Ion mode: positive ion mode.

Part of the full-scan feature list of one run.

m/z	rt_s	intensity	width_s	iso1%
567.569	1051	5.3e1	12	-
642.592	1051	4.9e1	7	-
561.514	1051	4.4e1	20	-
716.699	1051	3.4e1	8	-
597.628	1051	3.3e1	5	-
585.502	1051	2.9e1	4	-
103.958	1051	2.5e1	4	-
677.489	1051	2.1e1	8	-
694.499	1051	2.0e1	3	-
502.417	1051	1.6e1	4	-
527.423	1051	1.5e1	11	-
656.623	1052	5.1e1	5	-
567.556	1052	5.0e1	6	-
641.598	1052	4.6e1	5	-
659.605	1052	4.3e1	5	-
516.447	1052	2.2e1	7	-
549.515	1052	5.3e1	15	-
689.645	1052	5.2e1	4	-
684.644	1052	4.1e1	6	-
571.490	1052	3.8e1	6	-
465.415	1052	1.3e1	4	-
444.333	1052	1.2e1	2	-
704.693	1053	5.7e1	13	54
699.650	1053	2.8e1	5	-
102.091	1053	2.0e1	9	-
421.344	1053	1.7e1	10	-
380.336	1053	1.6e1	3	-
637.652	1053	4.6e1	4	-
599.529	1053	4.2e1	5	-
665.666	1053	3.8e1	5	-
569.572	1053	3.8e1	3	-
625.548	1053	3.0e1	7	-
507.473	1053	2.0e1	6	-
541.438	1053	2.0e1	3	-
574.535	1054	5.3e1	5	-
642.604	1054	4.9e1	7	-
521.480	1054	3.1e1	5	-
506.465	1054	2.6e1	4	-
466.436	1054	1.6e1	3	-
124.090	1054	1.5e1	11	-
782.740	1054	1.4e1	3	-
128.146	1054	5.4e1	4	-
628.575	1054	5.3e1	6	-
520.496	1054	3.8e1	8	-
556.581	1054	3.2e1	4	-
371.275	1054	2.8e1	6	-
401.289	1055	5.0e1	11	-
273.170	1055	2.6e1	5	-
528.562	1055	2.2e1	4	-
575.521	1055	3.9e1	4	-
525.523	1055	3.1e1	4	-
486.513	1055	1.2e1	5	-
357.270	1056	4.8e1	16	-
732.737	1056	3.9e1	3	-
583.594	1056	3.3e1	5	-
145.988	1056	2.9e1	7	-
327.244	1056	1.8e1	5	-
541.449	1056	1.5e1	3	-
215.124	1056	1.3e1	7	-
429.322	1056	3.2e1	9	-
270.985	1056	1.8e1	6	-
782.191	1056	1.7e1	2	-
341.265	1056	1.7e1	6	-
598.617	1057	3.6e1	10	-
545.460	1057	2.8e1	4	-
304.982	1057	2.5e1	6	-
685.443	1057	2.5e1	6	-
588.544	1057	5.7e1	4	-
696.667	1057	4.5e1	2	-
549.524	1057	3.8e1	4	-
473.355	1057	2.3e1	6	-
738.671	1057	2.2e1	5	-
415.303	1057	2.1e1	4	-
430.918	1058	4.3e1	6	-
730.712	1058	4.2e1	6	-
129.990	1058	3.7e1	15	-
555.568	1058	3.1e1	9	-
480.455	1058	2.3e1	3	-
782.707	1058	1.5e1	4	-
700.665	1058	4.4e1	7	-
520.485	1058	4.4e1	4	-
546.499	1058	4.3e1	11	-
401.944	1058	2.0e1	4	-
704.710	1059	4.4e1	3	-
546.508	1059	4.3e1	5	-
679.696	1059	3.6e1	6	-
304.971	1059	2.7e1	4	-
569.477	1059	2.6e1	5	-
757.698	1059	1.6e1	4	-
706.696	1059	4.9e1	3	-
673.634	1059	3.6e1	6	-
357.267	1059	3.5e1	6	-
764.523	1059	2.1e1	3	-
515.433	1059	2.0e1	4	-
567.558	1060	5.7e1	3	-
685.649	1060	4.6e1	4	-
401.938	1060	3.2e1	4	-
406.329	1060	2.3e1	4	-
491.433	1060	1.9e1	4	-
513.530	1060	1.6e1	6	-
261.131	1060	1.5e1	5	-
663.662	1060	5.7e1	3	-
742.705	1060	2.9e1	10	-
469.937	1060	2.8e1	4	-
506.475	1060	2.7e1	7	-
542.465	1060	2.3e1	8	-
585.511	1061	3.7e1	6	-
362.932	1061	2.7e1	4	-
304.978	1061	2.2e1	4	-
628.583	1061	5.6e1	9	-
586.539	1061	4.2e1	4	-
558.502	1061	3.0e1	6	-
506.462	1061	2.8e1	6	-
724.670	1061	2.6e1	4	-
273.174	1061	1.7e1	3	-
385.303	1062	4.1e1	5	-
519.467	1062	3.3e1	4	-
326.881	1062	1.4e1	3	-
629.564	1062	5.3e1	3	-
659.629	1062	4.8e1	5	-
765.505	1062	2.1e1	7	-
698.661	1063	3.6e1	6	-
712.659	1063	3.6e1	3	-
597.621	1063	3.5e1	9	-
217.105	1063	3.2e1	6	-
713.652	1063	2.5e1	5	-
725.666	1063	2.1e1	4	-
522.502	1063	5.4e1	30	-
549.519	1063	5.0e1	5	-
656.614	1063	5.0e1	8	-
496.488	1063	3.2e1	5	-
528.576	1063	2.0e1	5	-
642.594	1064	5.6e1	3	-
645.612	1064	5.6e1	6	-
560.513	1064	5.4e1	19	-
338.348	1064	5.3e1	4	-
539.533	1064	5.2e1	12	-
706.721	1064	4.7e1	7	-
559.499	1064	4.3e1	15	-
525.509	1064	2.9e1	5	-
510.500	1064	5.0e1	7	-
534.500	1064	4.3e1	5	-
547.499	1064	3.8e1	4	-
521.473	1064	3.6e1	5	-
584.604	1064	3.2e1	5	-
598.512	1064	2.5e1	4	-
609.492	1064	2.2e1	6	-
633.601	1065	5.6e1	4	-
600.543	1065	5.5e1	4	-
575.538	1065	4.8e1	6	-
627.560	1065	4.4e1	12	-
598.622	1065	3.7e1	4	-
545.480	1065	3.5e1	5	-
557.471	1065	3.5e1	5	-
612.538	1065	2.9e1	4	-
511.498	1065	2.8e1	4	-
530.457	1065	2.5e1	4	-
583.496	1065	2.4e1	5	-
443.330	1065	2.2e1	4	-
304.982	1065	1.9e1	5	-
782.708	1065	1.8e1	3	-
702.688	1065	4.9e1	6	-
657.601	1065	4.8e1	12	-
643.596	1065	4.7e1	6	-
535.501	1065	4.5e1	5	-
508.489	1065	3.7e1	3	-
571.500	1065	3.6e1	4	-
313.244	1065	2.9e1	11	-
481.452	1065	1.9e1	4	-
469.933	1065	1.6e1	4	-
170.098	1065	1.5e1	7	-
587.524	1066	5.3e1	13	-
686.653	1066	5.3e1	4	-
575.527	1066	5.2e1	12	-
549.510	1066	5.1e1	4	-
357.262	1066	4.3e1	3	-
526.535	1066	4.3e1	3	-
693.719	1066	3.4e1	4	-
519.459	1066	3.1e1	4	-
599.520	1066	3.1e1	4	-
507.467	1066	2.8e1	9	-
708.511	1066	2.3e1	3	-
501.408	1066	1.9e1	6	-
627.549	1067	4.6e1	2	-
496.474	1067	3.2e1	3	-
491.421	1067	2.5e1	3	-
464.428	1067	2.3e1	4	-
553.550	1067	5.4e1	25	-
659.613	1068	5.5e1	6	-
683.635	1068	3.5e1	5	-
746.583	1069	2.1e1	5	-
178.994	1070	3.8e1	4	-
389.812	1070	3.4e1	4	-
420.796	1070	4.5e1	3	-
479.724	1070	4.2e1	6	-
246.871	1070	4.2e1	3	-
391.795	1070	4.0e1	4	-
187.965	1070	3.4e1	3	-
256.910	1071	4.9e1	5	-
125.966	1071	3.2e1	4	-
171.994	1072	4.7e1	4	-
359.817	1072	1.6e1	4	-
253.915	1073	5.5e1	4	-
396.747	1073	3.4e1	6	-
446.716	1073	2.5e1	4	-
342.812	1073	2.3e1	5	-
534.635	1073	1.6e1	4	-
124.957	1073	1.8e1	6	-
133.932	1074	4.4e1	4	-
458.742	1074	3.5e1	3	-
546.644	1074	2.1e1	4	-
365.780	1074	1.7e1	5	-
293.863	1074	4.6e1	4	-
102.090	1074	1.2e1	8	-
508.710	1075	1.7e1	6	-
253.831	1075	9.1e0	4	-
112.019	1075	5.6e1	5	-
421.805	1075	2.1e1	5	-
291.865	1075	2.1e1	6	-
127.968	1075	2.1e1	4	-
187.960	1075	1.8e1	3	-
111.522	1075	1.5e1	11	-
420.798	1076	3.0e1	7	-
125.969	1076	2.1e1	6	-
153.006	1076	1.6e1	5	-
156.971	1076	5.2e1	12	-
160.973	1077	1.6e1	6	-
109.023	1077	1.5e1	9	-
176.975	1077	2.4e1	6	-
172.957	1077	2.4e1	3	-
208.418	1077	1.0e1	8	-
301.894	1078	2.5e1	4	-
318.802	1078	1.8e1	3	-
230.880	1078	1.5e1	7	-
201.010	1078	5.5e1	10	-
512.834	1078	4.2e1	5	-
126.965	1078	2.6e1	9	-
163.994	1078	1.5e1	5	-
134.479	1078	9.1e0	7	-
494.814	1079	3.6e1	5	-
144.987	1079	3.5e1	9	-
409.789	1079	1.4e1	5	-
148.968	1079	1.1e1	4	-
125.470	1079	1.6e1	3	-
330.802	1079	1.1e1	3	-
201.006	1080	5.3e1	7	-
127.460	1080	1.9e1	7	-
117.965	1080	1.2e1	7	-
365.792	1080	1.2e1	6	-
418.808	1080	8.1e0	4	-
110.521	1080	3.9e1	15	-
140.959	1081	2.6e1	9	-
525.716	1081	2.4e1	7	-
361.806	1082	2.4e1	4	-
597.649	1082	2.1e1	4	-
294.865	1082	1.5e1	5	-
289.899	1082	1.1e1	8	-
112.960	1082	5.3e1	7	-
153.000	1082	1.8e1	6	-
244.873	1083	3.4e1	6	28
184.983	1083	3.2e1	3	-
185.988	1083	2.9e1	7	-
172.968	1083	1.1e1	3	-
132.971	1083	8.1e0	3	-
304.895	1083	5.3e1	9	-
117.938	1083	2.8e1	2	-
213.891	1083	2.0e1	4	-
186.419	1083	9.7e0	4	-
156.974	1084	3.8e1	5	-
148.972	1084	1.3e1	3	-
103.958	1084	1.0e1	5	-
358.806	1084	7.1e0	4	-
115.970	1085	4.9e1	11	-
145.937	1085	4.9e1	9	-
480.724	1085	3.9e1	6	-
146.970	1085	1.9e1	5	-
238.369	1085	1.6e1	3	-
598.674	1085	1.0e1	4	-
597.661	1085	2.0e1	4	-
264.870	1085	1.4e1	8	-
117.932	1086	2.2e1	4	-
218.871	1086	2.1e1	13	-
108.966	1086	1.2e1	8	-
171.997	1087	3.2e1	4	-
102.018	1087	9.3e0	6	-
111.518	1087	9.1e0	2	-
420.781	1087	8.1e0	5	-
153.954	1088	9.1e0	6	-
156.971	1088	2.4e1	5	-
138.974	1088	1.5e1	4	-
187.964	1088	8.1e0	4	-
101.964	1088	7.1e0	8	-
153.949	1088	7.1e0	6	-
112.963	1089	4.3e1	4	-
304.894	1089	3.6e1	11	-
361.797	1089	1.8e1	3	-
180.995	1089	6.3e0	3	-
509.721	1090	2.4e1	11	-
131.974	1090	1.9e1	6	-
264.875	1090	1.7e1	3	-
478.717	1090	8.1e0	5	-
236.946	1090	8.1e0	3	-
291.870	1090	1.9e1	2	-
137.958	1090	6.5e0	5	-
362.786	1090	6.1e0	5	-
408.795	1091	5.5e1	11	-
244.874	1091	3.2e1	3	-
414.750	1091	1.3e1	3	-
125.966	1091	1.2e1	6	-
145.933	1092	4.4e1	16	-
276.904	1092	2.6e1	9	-
135.947	1092	1.0e1	6	-
115.969	1092	3.6e1	3	-
270.889	1092	1.0e1	3	-
453.788	1093	2.6e1	11	-
102.091	1093	1.3e1	9	-
406.794	1093	1.3e1	3	-
242.890	1093	1.1e1	3	-
100.512	1094	2.3e1	5	-
112.956	1094	2.3e1	7	-
261.881	1094	1.3e1	10	-
363.800	1095	4.8e1	8	-
201.008	1095	1.9e1	4	-
126.966	1095	1.7e1	4	-
330.804	1095	7.1e0	5	-
146.979	1095	7.1e0	5	-
248.872	1096	1.3e1	6	-
103.955	1096	7.1e0	4	-
115.974	1096	3.7e1	4	-
217.863	1097	1.3e1	7	-
108.967	1097	1.1e1	4	-
101.968	1097	1.0e1	7	-
117.938	1097	3.1e1	7	-
100.933	1098	1.2e1	4	-
272.907	1098	6.1e0	5	-
115.970	1098	2.7e1	7	-
305.904	1098	1.8e1	4	-
512.826	1098	1.2e1	5	-
236.946	1098	1.2e1	4	-
182.987	1099	5.2e1	3	-
112.961	1099	2.5e1	10	-
414.762	1099	1.1e1	5	-
159.971	1099	4.6e1	15	-
126.982	1099	8.1e0	3	-
109.965	1099	8.1e0	4	-
108.962	1100	8.1e0	10	-
186.959	1101	5.6e1	11	-
140.958	1101	1.9e1	5	-
116.952	1101	8.1e0	4	-
156.973	1102	1.5e1	5	-
103.961	1102	7.1e0	2	-
137.965	1102	1.3e1	6	-
193.923	1102	1.1e1	5	-
112.014	1102	9.4e0	5	-
141.001	1103	1.1e1	4	-
125.969	1103	9.1e0	6	-
124.955	1103	8.1e0	3	-
100.934	1104	1.6e1	4	-
110.018	1104	1.4e1	2	-
244.867	1105	1.3e1	5	-
186.963	1105	4.2e1	5	-
169.978	1105	7.1e0	8	-
182.980	1106	4.5e1	4	-
111.969	1106	2.0e1	4	-
107.953	1106	1.2e1	4	-
453.792	1106	1.2e1	4	-
138.977	1107	8.1e0	4	-
111.973	1108	2.7e1	5	-
111.022	1108	1.4e1	4	-
140.955	1108	1.3e1	5	-
131.932	1108	9.9e0	6	-
156.968	1109	1.2e1	8	-
115.962	1109	1.3e1	6	-
100.935	1110	2.3e1	5	-
155.004	1110	2.6e1	4	-
118.945	1111	5.4e1	11	-
258.892	1111	5.0e1	7	-
146.943	1112	2.0e1	6	-
163.937	1112	1.0e1	5	-
262.866	1112	1.9e1	4	-
304.900	1112	1.1e1	8	-
155.000	1113	2.4e1	6	-
363.798	1113	1.7e1	5	-
246.868	1113	5.0e1	4	-
142.964	1114	4.2e1	5	-
318.784	1114	6.1e0	6	-
303.893	1115	8.1e0	6	-
156.965	1115	1.2e1	6	-
186.959	1116	3.0e1	4	-
143.964	1117	3.9e1	5	-
145.933	1117	3.7e1	2	-
135.948	1117	3.7e1	6	-
262.861	1117	1.3e1	6	-
160.992	1117	6.4e0	3	-
408.801	1118	2.3e1	8	-
163.940	1118	1.0e1	3	-
125.967	1118	7.1e0	3	-
115.977	1119	1.0e1	9	-
114.967	1119	2.8e1	7	-
102.096	1119	1.4e1	6	-
